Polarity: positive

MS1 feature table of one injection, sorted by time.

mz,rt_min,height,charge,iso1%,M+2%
110.266,0.71,6.5e1,-,-,-
724.874,0.71,6.5e1,-,-,-
812.862,0.71,5.6e1,-,-,-
637.806,0.71,3.5e1,-,-,-
402.941,0.71,2.8e1,-,-,-
1071.790,0.71,2.6e1,-,-,-
998.815,0.71,2.4e1,-,-,-
541.884,0.71,2.0e1,-,-,-
869.847,0.72,1.2e2,-,-,-
454.904,0.72,6.8e1,-,-,-
983.842,0.72,4.5e1,-,-,-
215.924,0.72,4.3e1,-,-,-
243.027,0.73,8.0e1,-,-,-
123.044,0.73,6.9e1,-,-,-
616.863,0.73,4.6e1,-,-,-
117.946,0.73,2.9e1,-,-,-
484.856,0.73,2.7e1,-,-,-
1096.839,0.73,2.6e1,-,-,-
100.026,0.74,8.2e1,-,-,-
1055.827,0.74,2.3e1,-,-,-
299.004,0.85,7.3e1,-,-,-
131.057,0.85,9.6e1,-,-,-
134.051,0.85,7.0e1,-,-,-
120.071,0.86,9.8e1,-,-,-
133.063,0.86,5.8e1,-,-,-
304.154,0.89,5.1e1,-,-,-
145.050,0.89,3.7e1,-,-,-
446.191,0.90,7.0e1,-,-,-
268.105,0.92,1.2e2,-,-,-
441.115,0.92,1.1e2,-,-,-
652.237,0.92,1.1e2,-,-,-
484.130,0.92,7.2e1,-,-,-
109.029,0.92,6.9e1,-,-,-
689.203,0.92,5.6e1,-,-,-
189.047,0.92,4.9e1,-,-,-
139.052,0.92,3.2e1,-,-,-
1407.435,0.93,1.3e2,1,83,-
134.051,0.93,8.7e1,-,-,-
673.182,0.93,7.1e1,-,-,-
152.065,0.93,6.1e1,-,-,-
